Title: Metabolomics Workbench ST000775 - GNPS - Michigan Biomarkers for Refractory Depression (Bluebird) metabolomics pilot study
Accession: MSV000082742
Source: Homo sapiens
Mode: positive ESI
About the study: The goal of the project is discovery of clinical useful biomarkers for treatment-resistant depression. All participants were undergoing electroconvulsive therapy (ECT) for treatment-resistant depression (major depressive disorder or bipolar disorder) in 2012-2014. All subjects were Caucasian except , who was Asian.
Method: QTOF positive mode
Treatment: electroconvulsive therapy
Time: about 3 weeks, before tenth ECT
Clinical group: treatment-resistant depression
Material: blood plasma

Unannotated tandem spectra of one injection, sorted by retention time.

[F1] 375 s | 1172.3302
184.0741 [0.083] 621.4739 [0.024] 621.4937 [0.026] 721.4825 [0.040] 745.4687 [0.066] 758.5652 [0.309] 759.5660 [0.067] 780.5498 [0.509] 782.5638 [0.604] 783.5476 [0.024] 783.5806 [0.049] 804.5507 [1.000] 805.5573 [0.108] 1172.3453 [0.337]

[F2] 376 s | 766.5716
184.0735 [0.251] 580.5359 [0.012] 581.5392 [0.050] 623.5047 [0.018] 624.5103 [0.028] 625.5114 [0.220] 758.5699 [1.000] 766.5662 [0.543]

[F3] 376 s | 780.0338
124.9993 [0.010] 184.0738 [0.546] 185.0768 [0.075] 597.4825 [0.044] 721.4770 [0.053] 758.5687 [0.715] 759.5731 [1.000] 760.5728 [0.505] 761.5786 [0.010]

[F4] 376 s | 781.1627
184.0734 [1.000] 185.0761 [0.155] 186.0784 [0.072] 575.5073 [0.071] 597.4857 [0.253] 598.4850 [0.294] 721.4787 [0.283] 722.4851 [0.363] 745.4758 [0.067] 758.5714 [0.542] 759.5757 [0.735] 760.5778 [0.886] 761.5770 [0.631] 762.5826 [0.236]

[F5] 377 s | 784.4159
86.0978 [0.018] 125.0002 [0.037] 184.0738 [1.000] 185.0766 [0.420] 186.0781 [0.166] 782.0563 [0.076]

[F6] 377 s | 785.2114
125.0000 [0.036] 184.0738 [1.000] 185.0768 [0.344] 186.0782 [0.206] 783.0563 [0.019]

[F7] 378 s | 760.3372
86.0979 [0.034] 125.0003 [0.076] 166.0629 [0.013] 184.0739 [1.000] 184.9631 [0.019] 185.0764 [0.467] 186.0783 [0.249] 497.3435 [0.020] 498.3463 [0.016] 577.5093 [0.012] 758.1396 [0.111]

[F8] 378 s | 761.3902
86.0971 [0.017] 124.9999 [0.033] 184.0736 [1.000] 185.0767 [0.466] 186.0779 [0.341] 187.0801 [0.046] 759.1379 [0.064]

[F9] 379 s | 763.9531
184.0742 [0.047] 185.0759 [0.022] 186.0780 [0.031] 187.0824 [0.011] 313.2769 [0.012] 579.5347 [0.212] 623.5034 [1.000]

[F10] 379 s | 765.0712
313.2716 [0.016] 354.2820 [0.011] 579.5334 [0.275] 580.5384 [0.182] 623.5029 [1.000] 624.5067 [0.900]

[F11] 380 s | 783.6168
86.0976 [0.028] 125.0001 [0.068] 166.0621 [0.015] 184.0736 [1.000] 184.9621 [0.016] 185.0760 [0.380] 496.3370 [0.020] 497.3450 [0.025] 527.3298 [0.013] 781.0613 [0.137]

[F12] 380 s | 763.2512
86.0936 [0.034] 125.0011 [0.048] 166.0610 [0.042] 184.0738 [1.000] 185.0757 [0.501] 186.0793 [0.557] 187.0813 [0.220] 188.0830 [0.073] 579.5366 [0.070] 704.4739 [0.038] 758.5387 [0.100] 759.5651 [0.030] 761.5487 [0.045] 761.5862 [0.030]

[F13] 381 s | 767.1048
184.0739 [0.196] 756.1370 [0.014] 758.5670 [1.000] 759.5733 [0.157]

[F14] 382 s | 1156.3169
184.0738 [0.126] 478.3368 [0.020] 758.5686 [0.837] 759.5740 [1.000] 760.5745 [0.747] 761.5789 [0.230] 762.5588 [0.025] 780.5510 [0.024] 784.5840 [0.102] 784.6192 [0.024] 785.5789 [0.092] 786.5889 [0.061] 808.5786 [0.035] 1156.3262 [0.854]

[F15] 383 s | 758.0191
86.0972 [0.039] 124.9997 [0.094] 166.0615 [0.018] 184.0730 [1.000] 184.8493 [0.023] 184.9626 [0.078] 185.0684 [0.011] 185.1682 [0.028] 478.3278 [0.018] 496.3383 [0.066] 502.3258 [0.029] 520.3408 [0.011] 575.5012 [0.028] 756.1392 [0.161]

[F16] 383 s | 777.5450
184.0731 [0.099] 478.2546 [0.023] 478.3259 [0.119] 502.3275 [0.155] 575.4938 [0.040] 575.5178 [0.023] 649.4272 [0.025] 649.9186 [0.021] 664.2634 [0.031] 737.4431 [0.034] 746.5528 [0.022] 758.5663 [0.158] 759.5771 [0.022] 777.5425 [1.000]

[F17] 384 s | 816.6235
184.0727 [0.152] 758.5667 [1.000] 808.5849 [0.019] 816.6158 [0.170]

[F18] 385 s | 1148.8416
184.0719 [0.144] 721.4710 [0.057] 732.5331 [0.066] 746.5419 [0.044] 746.5726 [0.224] 747.5672 [0.134] 758.5670 [1.000] 759.5726 [0.522] 760.6003 [0.054] 780.5566 [0.404] 781.5457 [0.111] 782.5671 [0.063] 784.5800 [0.113] 785.5952 [0.094]

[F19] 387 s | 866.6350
184.0732 [0.127] 808.5867 [1.000] 866.6279 [0.207]

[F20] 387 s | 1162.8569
184.0737 [0.116] 746.5730 [0.063] 747.5690 [0.038] 758.5693 [0.488] 759.5672 [0.086] 759.5981 [0.032] 760.5778 [0.037] 780.5734 [0.034] 782.0917 [0.032] 782.5640 [0.054] 783.5717 [0.031] 784.5859 [1.000] 785.5837 [0.110] 807.5612 [0.039]

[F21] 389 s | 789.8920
124.9994 [0.030] 184.0731 [1.000] 185.0762 [0.328] 186.0778 [0.361] 187.0800 [0.115] 188.0811 [0.036] 605.5497 [0.742] 649.5209 [0.317] 731.6150 [0.039] 758.5417 [0.029] 772.5974 [0.040] 786.5876 [0.132]

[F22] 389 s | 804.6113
184.0737 [0.358] 478.3331 [0.086] 479.3339 [0.046] 528.3446 [0.119] 529.3477 [0.091] 530.3531 [0.032] 601.5168 [0.045] 602.5254 [0.032] 605.5539 [0.080] 621.4836 [0.073] 745.4874 [0.079] 746.5717 [0.437] 784.5799 [1.000] 785.5843 [0.095]

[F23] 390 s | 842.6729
184.0738 [0.133] 784.5846 [1.000]

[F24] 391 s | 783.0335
86.0962 [0.011] 125.0008 [0.031] 184.0735 [1.000] 185.0760 [0.048] 758.5717 [0.025] 759.5697 [0.026] 780.5577 [0.026]

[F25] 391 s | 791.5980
184.0728 [0.286] 185.0754 [0.040] 604.6182 [0.011] 605.5483 [0.109] 606.5527 [1.000] 649.5225 [0.015] 650.5257 [0.275] 732.5192 [0.015] 733.5721 [0.011] 733.5986 [0.012] 782.5433 [0.018] 782.5786 [0.013] 784.5797 [0.038] 784.6080 [0.010]

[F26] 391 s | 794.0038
184.0738 [0.361] 185.0762 [0.052] 784.5871 [0.694] 785.5892 [1.000] 786.5934 [0.424]

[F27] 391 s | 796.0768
184.0736 [0.825] 528.3497 [0.026] 579.5316 [0.122] 580.5358 [0.047] 623.5025 [0.150] 624.5015 [0.070] 747.4928 [0.177] 748.4927 [0.132] 784.5874 [1.000] 785.5881 [0.802] 786.5873 [0.059] 788.5986 [0.036] 794.0081 [0.027] 796.0834 [0.116]

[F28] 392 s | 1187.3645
184.0738 [0.085] 623.4966 [0.028] 747.4933 [0.049] 772.5884 [0.158] 782.5651 [0.023] 784.5848 [1.000] 785.5874 [0.144] 786.5839 [0.019] 806.5671 [0.784] 807.5428 [0.023] 807.5703 [0.075] 808.5786 [0.069] 809.5947 [0.018] 1187.3525 [0.270]

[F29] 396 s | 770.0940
125.0005 [0.038] 184.0728 [1.000] 185.0762 [0.186] 186.0767 [0.050] 580.5388 [0.033] 627.5254 [0.025] 629.5422 [0.028] 727.4714 [0.089] 734.5759 [0.098] 735.5586 [0.032] 736.5919 [0.029] 737.5969 [0.037] 756.5480 [0.107] 766.5724 [0.059]

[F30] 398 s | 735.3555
86.0983 [0.024] 125.0004 [0.056] 184.0743 [1.000] 185.0771 [0.367] 478.3280 [0.012] 479.3343 [0.014] 496.3388 [0.017] 497.3445 [0.025] 733.2155 [0.098]

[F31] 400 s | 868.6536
184.0736 [0.111] 810.6000 [1.000] 868.6522 [0.180]

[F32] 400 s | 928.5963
184.0740 [0.106] 732.2108 [0.010] 734.5683 [1.000] 928.5881 [0.300]

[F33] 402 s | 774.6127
184.0736 [0.252] 185.0765 [0.066] 186.0774 [0.025] 292.3007 [0.029] 305.2852 [0.017] 385.2750 [1.000] 390.2773 [0.472] 464.3137 [0.020] 508.2823 [0.064] 633.5235 [0.309] 756.5328 [0.038] 760.5920 [0.018] 772.0698 [0.015]

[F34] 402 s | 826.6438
184.0730 [0.165] 766.5906 [0.017] 768.5877 [1.000] 826.6338 [0.302]

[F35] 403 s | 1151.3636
184.0729 [0.067] 599.5024 [0.045] 723.4963 [0.076] 744.5933 [0.010] 745.5919 [0.010] 760.5843 [0.888] 761.5862 [0.128] 762.5999 [0.014] 774.6050 [0.011] 782.5676 [1.000] 783.5714 [0.110] 1151.3647 [0.233]

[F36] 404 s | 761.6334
86.0977 [0.047] 125.0004 [0.114] 166.0627 [0.023] 184.0731 [1.000] 184.8507 [0.056] 184.8657 [0.033] 184.9627 [0.071] 185.0752 [0.391] 479.3291 [0.020] 496.3386 [0.038] 497.3422 [0.057] 505.3425 [0.035] 578.5212 [0.038] 759.1470 [0.230]

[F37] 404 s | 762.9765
86.0974 [0.026] 125.0001 [0.061] 166.0622 [0.011] 184.0735 [1.000] 185.0763 [0.459] 186.0776 [0.212] 497.3420 [0.012] 498.3457 [0.011] 760.1432 [0.073]

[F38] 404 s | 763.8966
86.0975 [0.018] 124.9997 [0.036] 184.0735 [1.000] 185.0765 [0.492] 186.0780 [0.372] 187.0810 [0.051] 761.1494 [0.061]

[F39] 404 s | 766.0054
86.0968 [0.017] 125.0029 [0.032] 184.0749 [0.377] 185.0751 [0.121] 186.0792 [0.144] 187.0817 [0.065] 339.2983 [0.024] 526.3444 [0.025] 577.5276 [0.021] 579.5248 [0.021] 580.5358 [0.091] 581.5425 [0.048] 625.5162 [1.000] 764.1205 [0.024]

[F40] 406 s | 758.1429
86.0976 [0.014] 125.0002 [0.027] 184.0737 [1.000] 185.0769 [0.040] 739.6129 [0.012] 756.1451 [0.024]

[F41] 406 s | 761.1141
86.0979 [0.047] 125.0003 [0.103] 166.0633 [0.020] 184.0735 [1.000] 184.8504 [0.027] 184.9633 [0.052] 185.0757 [0.146] 478.3270 [0.012] 496.3387 [0.036] 497.3406 [0.012] 504.3430 [0.015] 577.5167 [0.013] 758.1458 [0.052] 759.1479 [0.052]

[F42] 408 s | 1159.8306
184.0724 [0.143] 760.5858 [1.000] 761.5862 [0.922] 762.5898 [0.629] 763.5890 [0.297] 764.5906 [0.083] 779.5524 [0.059] 780.0583 [0.077] 782.5626 [0.190] 798.5401 [0.063] 798.5950 [0.179] 799.5856 [0.085] 834.5856 [0.060] 1054.7931 [0.048]

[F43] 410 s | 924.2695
184.0767 [0.017] 266.9978 [0.023] 281.0542 [0.057] 297.0851 [0.021] 341.0215 [0.062] 355.0698 [0.235] 371.1016 [0.239] 429.0904 [0.177] 445.1212 [0.148] 503.1056 [0.033] 519.1534 [0.016] 889.2261 [0.094] 889.2691 [0.021] 924.2683 [1.000]

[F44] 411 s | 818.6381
184.0736 [0.243] 760.5846 [1.000] 786.6020 [0.019] 810.5986 [0.199]

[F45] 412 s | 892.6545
184.0727 [0.078] 506.3519 [0.012] 793.5583 [0.026] 810.5731 [0.012] 831.9462 [0.014] 832.5112 [0.014] 834.5921 [1.000] 892.6544 [0.118]

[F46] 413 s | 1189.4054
184.0726 [0.238] 760.5802 [0.317] 770.6060 [0.359] 771.6115 [0.262] 772.5964 [0.113] 782.5630 [0.647] 786.5961 [1.000] 787.6007 [0.469] 788.6211 [0.137] 808.5867 [0.660] 810.5978 [0.824] 811.5962 [0.205] 832.5875 [0.774] 1189.4232 [0.130]

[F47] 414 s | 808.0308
184.0743 [0.414] 185.0769 [0.048] 603.5346 [0.016] 625.5190 [0.068] 651.5339 [0.020] 749.5105 [0.075] 786.6011 [0.762] 787.6034 [1.000] 788.6064 [0.435]

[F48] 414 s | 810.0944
86.0980 [0.023] 125.0010 [0.053] 184.0745 [1.000] 524.3698 [0.028] 526.3315 [0.013] 626.5214 [0.014] 627.5364 [0.012] 750.5148 [0.015] 786.6014 [0.031] 787.6083 [0.029] 807.9981 [0.111] 808.5835 [0.033] 810.0830 [0.011]

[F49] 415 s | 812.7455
86.0981 [0.020] 125.0010 [0.052] 184.0744 [1.000] 185.0772 [0.468] 186.0788 [0.203] 809.9998 [0.121]

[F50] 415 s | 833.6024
146.9856 [0.060] 184.0743 [0.121] 628.5537 [0.058] 649.5099 [0.185] 650.5193 [0.943] 773.5017 [0.111] 774.5143 [1.000] 775.5869 [0.041] 775.6300 [0.053] 811.6016 [0.042] 812.6098 [0.034] 830.8907 [0.055]

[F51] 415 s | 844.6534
184.0743 [0.130] 784.0637 [0.011] 786.5992 [1.000] 844.6518 [0.153]

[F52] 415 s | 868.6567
184.0743 [0.110] 810.5996 [1.000] 868.6469 [0.166]

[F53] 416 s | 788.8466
86.0982 [0.034] 125.0013 [0.081] 166.0635 [0.015] 184.0746 [1.000] 184.9637 [0.020] 185.0771 [0.559] 186.0787 [0.320] 525.3713 [0.028] 526.3784 [0.025] 605.5430 [0.019] 786.0819 [0.158]

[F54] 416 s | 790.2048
86.0980 [0.024] 125.0001 [0.043] 184.0741 [1.000] 185.0776 [0.394] 186.0785 [0.320] 187.0806 [0.056] 605.5497 [0.127] 786.6053 [0.024] 787.0800 [0.016] 787.5958 [0.047] 788.0742 [0.024] 788.6112 [0.092]

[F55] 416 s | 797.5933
146.9818 [0.016] 184.0745 [0.541] 185.0776 [0.060] 603.5377 [0.036] 608.5703 [0.086] 625.5174 [0.101] 749.5104 [0.149] 786.5990 [1.000] 787.5982 [0.108] 788.6094 [0.075] 789.5831 [0.015] 789.6069 [0.032] 790.6296 [0.018] 795.0582 [0.021]

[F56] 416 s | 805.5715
184.0733 [0.063] 185.0770 [0.018] 502.3319 [0.133] 504.3468 [0.017] 506.3574 [0.115] 603.5294 [0.056] 620.5563 [0.011] 663.4332 [0.047] 663.9296 [0.012] 765.4869 [0.014] 783.5518 [0.011] 786.6000 [0.062] 787.6252 [0.017] 805.5727 [1.000]

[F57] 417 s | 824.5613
162.9559 [0.072] 184.0737 [1.000] 603.5342 [0.044] 764.5033 [0.060] 765.4848 [0.856] 810.5978 [0.048] 821.9327 [0.058]

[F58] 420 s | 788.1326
86.0978 [0.024] 125.0000 [0.050] 184.0736 [1.000] 185.0765 [0.260] 186.0777 [0.047] 525.3729 [0.010] 785.0795 [0.033] 786.0789 [0.026]

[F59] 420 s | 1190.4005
184.0734 [0.083] 625.5087 [0.022] 749.5047 [0.049] 774.5972 [0.080] 782.5696 [0.028] 786.5945 [1.000] 787.6031 [0.231] 788.5985 [0.054] 796.6027 [0.018] 808.5782 [0.889] 809.5846 [0.114] 810.5947 [0.043] 832.5847 [0.021] 834.6010 [0.015]

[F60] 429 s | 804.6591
184.0734 [0.145] 746.6056 [1.000] 804.6504 [0.148]

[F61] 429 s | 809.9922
125.0006 [0.017] 184.0734 [1.000] 185.0775 [0.017] 626.5225 [0.056] 750.5041 [0.070] 781.6309 [0.021] 782.5944 [0.031] 784.5862 [0.020] 785.5715 [0.018] 786.5997 [0.017] 786.6204 [0.022] 787.5818 [0.015] 787.6252 [0.020] 808.0186 [0.015]

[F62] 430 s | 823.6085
184.0735 [0.878] 185.0766 [0.101] 629.5464 [0.026] 651.5294 [0.102] 765.6089 [0.044] 775.5256 [0.141] 812.6124 [1.000] 813.6154 [0.095] 821.0115 [0.024]

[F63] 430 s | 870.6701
184.0735 [0.104] 810.0129 [0.011] 812.6123 [1.000] 870.6656 [0.136]

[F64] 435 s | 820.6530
184.0740 [0.159] 762.5989 [1.000]

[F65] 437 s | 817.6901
184.0735 [0.277] 465.3352 [0.012] 748.5621 [0.013] 758.5223 [0.016] 758.5630 [0.033] 759.6312 [1.000] 800.6198 [0.011]

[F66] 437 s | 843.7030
184.0739 [0.203] 785.5755 [0.059] 785.6523 [1.000]

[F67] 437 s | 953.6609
184.0738 [0.127] 758.5591 [0.019] 758.6293 [0.010] 759.6357 [1.000] 849.6237 [0.017] 893.5627 [0.011] 953.6635 [0.257]

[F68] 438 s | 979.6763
184.0732 [0.134] 785.6531 [1.000] 979.6786 [0.217]

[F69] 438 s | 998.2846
281.0537 [0.038] 297.0785 [0.017] 341.0166 [0.053] 355.0708 [0.194] 371.1034 [0.213] 429.0919 [0.130] 445.1183 [0.129] 503.1058 [0.019] 503.1211 [0.019] 519.1354 [0.022] 762.5979 [0.017] 963.2261 [0.039] 963.2643 [0.053] 998.2892 [1.000]

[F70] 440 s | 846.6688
184.0744 [0.119] 786.0904 [0.012] 788.6138 [1.000] 846.6646 [0.158]

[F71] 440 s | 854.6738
184.0735 [0.119] 788.6202 [0.012] 796.6201 [1.000] 854.6747 [0.148]

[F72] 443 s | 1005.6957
184.0737 [0.129] 788.6172 [0.013] 810.5962 [0.014] 811.5898 [0.046] 811.6660 [1.000] 1005.6939 [0.201]

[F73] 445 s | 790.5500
125.0001 [0.035] 184.0737 [1.000] 185.0767 [0.393] 186.0779 [0.163] 605.5500 [0.043] 788.0859 [0.095]

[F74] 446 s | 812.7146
86.0976 [0.022] 125.0001 [0.054] 184.0737 [1.000] 185.0763 [0.302] 629.5419 [0.015] 753.5306 [0.017] 794.6602 [0.124] 810.0568 [0.111] 810.5980 [0.013]

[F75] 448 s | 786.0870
86.0972 [0.016] 125.0002 [0.027] 184.0730 [1.000] 185.0758 [0.030] 767.6392 [0.023] 768.6456 [0.011] 786.0814 [0.014]

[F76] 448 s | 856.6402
184.0731 [0.177] 737.5711 [0.016] 796.6439 [0.048] 798.6373 [1.000] 856.6442 [0.755]

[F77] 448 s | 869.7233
184.0735 [0.184] 811.5743 [0.040] 811.6653 [1.000] 869.7124 [0.117]

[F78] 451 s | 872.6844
184.0735 [0.101] 814.6297 [1.000] 872.6752 [0.212]

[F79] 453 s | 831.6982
184.0732 [0.324] 773.5886 [0.008] 773.6522 [0.669] 813.6883 [0.008] 831.6922 [1.000]

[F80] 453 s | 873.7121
184.0732 [0.105] 185.0761 [0.014] 814.6325 [0.072] 815.6357 [1.000]

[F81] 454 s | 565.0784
116.9676 [0.039] 159.0109 [0.011] 195.0352 [0.245] 268.9494 [0.036] 286.9637 [0.012] 295.0032 [0.010] 311.0021 [0.036] 329.0069 [0.122] 353.0387 [0.024] 353.0610 [0.010] 369.8893 [0.016] 371.0549 [1.000] 565.0856 [0.056]

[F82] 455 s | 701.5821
59.0621 [1.000] 101.1126 [0.037] 184.0759 [0.702] 337.2679 [0.034] 428.3288 [0.153] 429.3517 [0.058] 429.3748 [0.499] 488.4240 [0.164] 581.5377 [0.223]

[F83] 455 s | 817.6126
184.0738 [0.351] 185.0763 [0.090] 186.0785 [0.052] 612.5590 [0.019] 632.5611 [0.018] 757.1674 [0.023] 758.5488 [0.027] 758.5804 [0.047] 758.6069 [0.020] 759.5682 [1.000] 796.6369 [0.017] 799.6652 [0.024] 812.6316 [0.036] 814.9849 [0.022]

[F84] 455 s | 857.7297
184.0735 [0.182] 797.1055 [0.013] 797.6484 [0.011] 798.6359 [0.019] 799.6656 [1.000]

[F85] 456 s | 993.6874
184.0737 [0.132] 798.6481 [0.011] 799.6665 [1.000] 993.6948 [0.230]

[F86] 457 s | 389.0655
116.9685 [0.287] 134.9776 [0.038] 152.9881 [0.020] 195.0365 [1.000] 329.0070 [0.013] 371.0557 [0.204] 389.0658 [0.070]

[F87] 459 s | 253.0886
59.0632 [0.407] 88.9371 [0.030] 114.9538 [0.028] 116.9683 [0.721] 134.9792 [0.054] 152.9903 [0.027] 195.0375 [1.000] 253.0916 [0.100]

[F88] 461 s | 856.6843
184.0735 [0.173] 185.0759 [0.015] 796.6149 [0.017] 797.4969 [0.012] 797.5448 [0.011] 797.6325 [0.011] 798.6319 [1.000] 821.6354 [0.025]

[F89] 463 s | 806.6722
184.0724 [0.263] 386.2761 [0.030] 389.3056 [0.073] 418.3087 [0.046] 421.3351 [0.020] 586.5779 [0.022] 604.6039 [0.057] 623.4882 [0.019] 623.5240 [0.018] 665.5801 [0.038] 665.5989 [0.019] 748.6166 [1.000] 777.1069 [0.047] 777.5964 [0.020]

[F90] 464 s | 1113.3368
167.0204 [0.013] 813.7084 [0.112] 819.6929 [0.084] 1052.7065 [0.064] 1113.3386 [1.000]

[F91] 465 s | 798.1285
125.0098 [0.058] 184.0719 [1.000] 184.0992 [0.071] 392.2853 [0.110] 407.3128 [0.105] 657.5836 [0.787] 738.5391 [0.132] 750.5523 [0.269] 760.5948 [0.258] 786.6168 [0.058] 786.6722 [0.058] 787.6703 [0.808] 788.7260 [0.078] 798.1242 [0.157]
